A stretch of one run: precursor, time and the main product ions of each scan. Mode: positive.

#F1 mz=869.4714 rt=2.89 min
#m/z I(rel)
869.4700 100
626.3083 18
325.1859 14
568.3415 12
627.3239 10
354.1660 9
639.3841 9
204.0874 8
851.4200 8
500.2672 7
432.2124 6
229.1186 6
132.1048 6
324.1403 6

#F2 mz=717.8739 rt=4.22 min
#m/z I(rel)
263.1382 100
264.1393 16
283.1257 15
233.1642 11
585.3036 7
183.1112 6
120.0788 6
621.3375 6
228.1395 6
86.0956 5
229.1185 5
200.1365 5
390.1994 5
169.1034 5

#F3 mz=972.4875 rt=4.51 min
#m/z I(rel)
643.2552 100
756.3374 54
572.2192 53
501.1789 34
757.3480 34
644.2608 29
573.2213 26
473.1900 24
855.4158 23
758.3486 23
856.4106 15
274.1015 12
574.2228 11
273.0664 11

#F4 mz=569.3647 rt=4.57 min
#m/z I(rel)
229.1537 100
229.1196 45
230.1583 38
120.0821 36
227.1736 29
440.3187 29
283.1438 28
342.2047 26
201.1248 25
159.0891 25
254.1515 25
86.0957 24
214.0956 21
527.3032 21

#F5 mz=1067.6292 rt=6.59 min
#m/z I(rel)
520.3399 100
542.3152 45
544.3317 19
521.3391 19
184.0737 18
545.3375 17
1063.6752 17
566.3204 14
543.3220 13
568.3289 12
104.1094 8
105.1130 8
546.3542 8
698.8898 8

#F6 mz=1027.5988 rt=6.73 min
#m/z I(rel)
504.3069 100
339.2921 61
363.2865 39
546.2756 37
505.3098 32
486.2959 32
499.3411 22
503.2890 20
364.2861 20
502.2838 19
496.3313 16
518.3266 15
161.0334 15
542.3237 14

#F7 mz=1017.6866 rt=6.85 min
#m/z I(rel)
496.3387 100
184.0713 88
522.3539 83
497.3448 32
523.3575 30
544.3380 29
1017.6835 29
104.1066 22
478.3310 11
497.4124 10
185.0790 10
496.4019 9
613.4185 8
341.3083 8

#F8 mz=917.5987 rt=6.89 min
#m/z I(rel)
480.3068 100
438.2959 43
339.2878 36
462.2930 35
481.3070 24
439.3046 18
340.2932 16
482.3629 15
440.3188 9
544.3356 7
545.3247 7
482.3071 7
483.3188 7
462.3557 7

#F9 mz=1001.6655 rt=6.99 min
#m/z I(rel)
522.3542 100
544.3380 69
480.3366 56
523.3599 35
104.1072 31
480.3007 30
485.2670 23
482.3575 23
524.2642 22
545.3413 18
524.3575 17
486.2652 17
481.3443 15
483.3554 13

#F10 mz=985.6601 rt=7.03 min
#m/z I(rel)
522.3539 100
523.3597 41
544.3423 17
464.3064 11
104.1073 9
545.3415 8
184.0720 7
446.2940 6
524.3647 6
466.3215 6
145.0993 6
424.8546 5
809.5917 5
486.2656 5

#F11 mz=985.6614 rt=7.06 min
#m/z I(rel)
522.3547 100
523.3529 31
464.3097 23
544.3351 13
184.0737 12
485.2558 10
530.3660 9
594.3552 9
245.1293 8
181.0672 8
104.1092 7
508.3713 7
466.3189 7
353.2325 7

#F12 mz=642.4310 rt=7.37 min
#m/z I(rel)
364.2813 100
301.1386 37
367.3219 13
365.2795 12
465.2273 12
302.1397 11
527.2986 10
178.1182 10
526.2826 9
363.3013 9
393.0229 8
460.0003 8
357.2642 8
365.1360 8

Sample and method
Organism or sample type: Homo sapiens
Instrument: maXis
This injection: material: sputum; method: C18 reversed-phase, positive ESI, maXis qTOF
Study: Cross Sectional CF Sputum Samples
Keywords: cystic fibrosis, sputum
